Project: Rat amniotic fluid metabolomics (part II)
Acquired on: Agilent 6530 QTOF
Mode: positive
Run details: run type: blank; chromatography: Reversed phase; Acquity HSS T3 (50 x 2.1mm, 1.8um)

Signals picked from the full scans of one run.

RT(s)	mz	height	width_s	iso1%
1370	868.535	7.9e3	4	-
1370	363.184	6.7e3	3	-
1370	574.413	6.6e3	3	-
1370	870.557	5.9e3	9	67
1370	846.595	5.8e3	4	-
1370	352.263	5.5e3	4	-
1370	627.435	5.4e3	4	58
1370	483.347	5.4e3	7	-
1370	416.224	4.9e3	4	-
1370	754.467	4.8e3	3	-
1370	495.367	4.8e3	4	-
1370	572.407	4.5e3	4	-
1370	653.449	4.2e3	6	-
1370	299.186	4.1e3	3	-
1370	874.550	3.9e3	3	61
1370	502.371	3.8e3	6	-
1370	663.462	3.7e3	7	-
1370	354.197	2.0e4	5	-
1370	244.190	1.7e4	2	-
1370	266.173	1.6e4	4	-
1370	362.304	1.5e4	2	-
1370	284.294	1.5e4	3	-
1370	222.180	1.3e4	3	-
1370	523.399	1.0e4	4	-
1370	220.167	9.6e3	2	-
1370	306.276	9.3e3	3	-
1370	356.191	8.4e3	5	-
1370	473.343	8.2e3	5	-
1370	504.365	7.8e3	6	-
1370	451.373	7.5e3	4	30
1370	327.224	6.3e3	4	-
1370	294.170	5.7e3	2	-
1370	334.307	5.0e3	2	-
1370	402.791	4.5e3	3	-
1370	625.431	4.1e3	4	-
1370	356.289	3.9e3	3	-
1370	719.473	3.9e3	9	-
1370	394.226	3.9e3	4	-
1370	374.724	3.5e3	4	-
1371	861.553	8.5e3	6	-
1371	274.674	7.3e3	4	39
1371	953.671	6.7e3	4	66
1371	710.440	5.1e3	4	-
1371	168.614	1.4e4	5	-
1371	763.565	4.2e3	4	-
1371	981.721	4.0e3	3	55
1372	637.490	1.4e4	3	-
1372	254.172	1.1e4	3	-
1372	318.276	6.0e3	2	-
1372	225.184	4.9e3	10	-
1372	526.341	3.6e3	2	-
1372	145.954	1.3e4	3	-
1372	186.981	1.2e4	3	-
1372	99.969	1.2e4	3	-
1372	167.012	1.0e4	3	-
1372	140.995	9.5e3	3	-
1372	116.986	5.3e3	3	-
1372	101.964	4.1e3	2	-
1372	142.991	4.0e3	2	-
1372	213.639	3.9e3	3	-
1372	129.979	3.4e3	3	-
1373	316.216	6.8e3	4	-
1373	153.127	4.6e3	4	-
1373	366.265	6.5e3	3	-
1373	514.438	6.5e3	6	-
1373	171.137	5.3e3	5	-
1373	57.070	4.6e3	7	-
1374	557.404	2.1e4	3	-
1374	836.545	1.8e4	7	54
1374	860.546	1.5e4	8	-
1374	838.558	1.2e4	7	50
1374	431.348	1.1e4	6	34
1374	463.347	1.1e4	5	33
1374	540.386	9.0e3	3	-
1374	341.182	8.3e3	5	26
1374	566.436	8.3e3	11	-
1374	858.575	8.2e3	6	54
1374	586.417	7.7e3	4	-
1374	789.584	5.4e3	3	-
1374	650.436	5.2e3	5	-
1374	340.191	5.1e3	6	-
1374	740.456	4.4e3	2	-
1374	823.569	4.3e3	4	61
1374	663.481	3.5e3	7	-
1374	652.429	3.5e3	5	-
1374	277.216	3.4e3	7	-
1374	487.321	2.5e4	7	-
1374	537.409	2.2e4	3	36
1374	283.263	2.2e4	4	-
1374	364.211	2.1e4	4	-
1374	459.345	2.0e4	5	33
1374	435.345	1.9e4	4	30
1374	852.537	1.8e4	4	55
1374	496.344	1.5e4	12	-
1374	267.269	1.3e4	3	-
1374	579.485	1.2e4	3	35
1374	923.666	1.2e4	4	60
1374	611.431	1.2e4	11	49
1374	862.559	1.2e4	5	54
1374	691.498	1.0e4	4	-
